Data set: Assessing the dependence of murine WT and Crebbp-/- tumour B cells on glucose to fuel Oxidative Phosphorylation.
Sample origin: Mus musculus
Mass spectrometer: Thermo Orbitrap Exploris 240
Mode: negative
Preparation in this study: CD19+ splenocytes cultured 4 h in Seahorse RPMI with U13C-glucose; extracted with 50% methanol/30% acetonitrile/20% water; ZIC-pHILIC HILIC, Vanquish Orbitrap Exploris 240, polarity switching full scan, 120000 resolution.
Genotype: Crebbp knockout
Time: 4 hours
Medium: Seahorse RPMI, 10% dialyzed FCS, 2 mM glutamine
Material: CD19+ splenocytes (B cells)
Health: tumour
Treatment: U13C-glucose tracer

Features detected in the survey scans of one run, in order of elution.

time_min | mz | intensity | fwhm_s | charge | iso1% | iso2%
19.27 | 109.041 | 1.4e5 | 130 | - | - | -
19.27 | 406.902 | 9.1e4 | 62 | - | - | -
19.27 | 83.025 | 8.0e4 | 6 | - | - | -
19.27 | 90.010 | 6.3e4 | 14 | - | - | -
19.27 | 111.000 | 5.6e4 | 14 | - | - | -
19.27 | 92.025 | 4.6e4 | 7 | - | - | -
19.27 | 136.052 | 4.1e4 | 4 | - | - | -
19.28 | 149.108 | 6.9e5 | 45 | - | - | -
19.28 | 200.119 | 6.6e5 | 79 | - | - | -
19.28 | 205.160 | 4.7e5 | 20 | 1 | 16 | -
19.28 | 189.132 | 3.7e5 | 19 | 1 | 10 | -
19.28 | 312.011 | 2.6e5 | 32 | - | - | -
19.28 | 593.355 | 5.9e4 | 15 | 1 | 53 | -
19.28 | 226.181 | 5.2e4 | 15 | - | - | -
19.28 | 160.077 | 3.9e4 | 22 | - | - | -
19.30 | 421.227 | 1.4e5 | 21 | - | - | -
19.30 | 377.983 | 1.1e5 | 28 | - | - | -
19.30 | 395.090 | 5.2e4 | 34 | - | - | -
19.31 | 272.019 | 1.9e5 | 45 | - | - | -
19.31 | 173.958 | 9.0e4 | 30 | - | - | -
19.31 | 336.327 | 4.7e4 | 22 | - | - | -
19.31 | 327.985 | 4.7e4 | 32 | - | - | -
19.33 | 290.029 | 1.6e5 | 45 | - | - | -
19.33 | 499.204 | 4.6e4 | 106 | - | - | -
19.34 | 154.947 | 1.6e5 | 30 | - | - | -
19.34 | 232.925 | 1.3e5 | 30 | - | - | -
19.34 | 174.955 | 5.7e4 | 28 | - | - | -
19.34 | 527.133 | 5.0e4 | 35 | - | - | -
19.34 | 461.062 | 3.9e4 | 26 | - | - | -
19.36 | 183.082 | 4.2e4 | 15 | - | - | -
19.38 | 116.929 | 6.7e5 | 5 | - | - | -
19.38 | 195.906 | 2.7e5 | 4 | - | - | -
19.38 | 272.883 | 1.7e5 | 4 | - | - | -
19.38 | 192.911 | 1.2e5 | 5 | - | - | -
19.38 | 117.929 | 6.8e4 | 8 | - | - | -
19.39 | 165.058 | 9.3e4 | 18 | - | - | -
19.41 | 106.041 | 1.8e5 | 5 | - | - | -
19.47 | 235.954 | 6.5e4 | 35 | - | - | -
19.52 | 165.058 | 9.6e4 | 8 | - | - | -
19.58 | 358.880 | 4.6e4 | 78 | - | - | -
19.58 | 116.035 | 4.3e4 | 28 | - | - | -
19.61 | 157.123 | 6.4e5 | 19 | - | - | -
19.61 | 320.896 | 7.0e4 | 58 | - | - | -
19.61 | 167.054 | 3.7e4 | 27 | - | - | -
19.71 | 165.058 | 9.6e4 | 8 | - | - | -
19.74 | 280.903 | 4.4e4 | 129 | - | - | -
19.80 | 106.041 | 2.2e5 | 10 | - | - | -
19.82 | 165.058 | 9.7e4 | 7 | - | - | -
19.84 | 176.010 | 8.4e4 | 83 | - | - | -
19.90 | 126.905 | 8.7e4 | 47 | - | - | -
19.91 | 74.025 | 1.2e5 | 13 | - | - | -
19.91 | 165.058 | 1.0e5 | 10 | - | - | -
19.93 | 149.108 | 6.7e5 | 5 | - | - | -
19.95 | 73.030 | 4.9e5 | 171 | - | - | -
19.99 | 149.108 | 7.3e5 | 4 | - | - | -
19.99 | 275.935 | 5.2e4 | 81 | - | - | -
20.01 | 79.957 | 7.7e4 | 160 | - | - | -
20.06 | 116.035 | 3.9e4 | 10 | - | - | -
20.15 | 106.041 | 2.7e5 | 4 | - | - | -
20.15 | 83.025 | 1.3e5 | 4 | - | - | -
20.15 | 82.042 | 3.8e4 | 15 | - | - | -
20.17 | 258.921 | 1.5e5 | 143 | - | - | -
20.17 | 116.035 | 3.8e4 | 17 | - | - | -
20.20 | 74.025 | 1.1e5 | 9 | - | - | -
20.20 | 277.931 | 4.1e4 | 70 | - | - | -
20.24 | 336.898 | 9.7e4 | 104 | 1 | 35 | -
20.24 | 257.925 | 4.4e4 | 104 | - | - | -
20.29 | 276.932 | 1.8e5 | 157 | - | - | -
20.31 | 74.025 | 1.2e5 | 15 | - | - | -
20.32 | 297.917 | 3.9e4 | 106 | - | - | -
20.40 | 73.030 | 5.4e5 | 36 | - | - | -
20.53 | 242.961 | 5.0e4 | 39 | - | - | -
20.56 | 106.041 | 1.5e5 | 4 | - | - | -
20.58 | 298.914 | 1.1e5 | 158 | - | - | -
20.59 | 74.025 | 1.1e5 | 7 | - | - | -
20.73 | 164.984 | 3.9e4 | 74 | - | - | -
20.76 | 73.030 | 5.5e5 | 21 | - | - | -
20.76 | 302.928 | 4.2e4 | 74 | - | - | -
20.84 | 116.035 | 4.0e4 | 23 | - | - | -
20.87 | 81.047 | 5.4e4 | 4 | - | - | -
20.89 | 74.025 | 1.2e5 | 74 | - | - | -
20.91 | 106.041 | 6.5e5 | 4 | - | - | -
20.91 | 83.025 | 2.0e5 | 4 | - | - | -
20.91 | 91.030 | 8.5e4 | 4 | - | - | -
20.91 | 92.025 | 5.7e4 | 3 | - | - | -
20.91 | 82.041 | 5.5e4 | 4 | - | - | -
20.91 | 110.036 | 4.0e4 | 10 | - | - | -
20.95 | 149.108 | 7.7e5 | 4 | - | - | -
20.98 | 169.098 | 5.8e5 | 101 | - | - | -
20.98 | 380.905 | 3.7e4 | 91 | - | - | -
21.08 | 73.030 | 5.5e5 | 18 | - | - | -
21.13 | 166.051 | 4.5e4 | 26 | - | - | -
21.19 | 149.108 | 7.7e5 | 14 | - | - | -
21.22 | 165.058 | 1.2e5 | 91 | - | - | -
21.24 | 98.025 | 5.6e5 | 303 | - | - | -
21.24 | 166.050 | 4.7e4 | 56 | - | - | -
21.27 | 313.286 | 6.4e4 | 26 | - | - | -
21.28 | 116.035 | 3.9e4 | 6 | - | - | -
21.30 | 73.030 | 5.3e5 | 6 | - | - | -
21.35 | 98.025 | 5.7e5 | 16 | - | - | -
21.38 | 116.035 | 3.7e4 | 19 | - | - | -
21.42 | 106.041 | 3.0e5 | 4 | - | - | -
21.47 | 73.030 | 5.5e5 | 8 | - | - | -
21.50 | 149.108 | 7.2e5 | 13 | - | - | -
21.55 | 169.098 | 6.5e5 | 53 | - | - | -
21.57 | 98.025 | 5.7e5 | 5 | - | - | -
21.57 | 73.030 | 5.2e5 | 7 | - | - | -
21.60 | 106.041 | 3.2e5 | 7 | - | - | -
21.60 | 83.025 | 1.1e5 | 8 | - | - | -
21.71 | 166.050 | 4.8e4 | 19 | - | - | -
21.83 | 165.058 | 1.3e5 | 29 | - | - | -
21.89 | 98.025 | 5.8e5 | 30 | - | - | -
21.91 | 106.041 | 2.1e5 | 8 | - | - | -
21.96 | 149.108 | 6.7e5 | 10 | - | - | -
22.10 | 106.041 | 1.8e5 | 4 | - | - | -
22.10 | 74.025 | 1.2e5 | 8 | - | - | -
22.11 | 73.030 | 5.4e5 | 30 | - | - | -
22.18 | 165.058 | 1.2e5 | 19 | - | - | -
22.25 | 149.108 | 6.6e5 | 10 | - | - | -
22.27 | 98.025 | 5.6e5 | 7 | - | - | -
22.27 | 73.030 | 5.2e5 | 7 | - | - | -
22.27 | 74.025 | 1.1e5 | 13 | - | - | -
22.32 | 116.035 | 3.9e4 | 8 | - | - | -
22.39 | 73.030 | 5.4e5 | 8 | - | - | -
22.41 | 272.883 | 8.4e4 | 7 | - | - | -
22.47 | 73.030 | 5.2e5 | 24 | - | - | -
22.49 | 106.041 | 2.2e5 | 5 | - | - | -
22.51 | 116.035 | 4.3e4 | 20 | - | - | -
22.60 | 166.050 | 5.0e4 | 9 | - | - | -
22.63 | 74.025 | 1.2e5 | 30 | - | - | -
22.68 | 166.050 | 5.0e4 | 18 | - | - | -
22.74 | 106.041 | 3.6e5 | 8 | - | - | -
22.74 | 83.025 | 1.1e5 | 7 | - | - | -
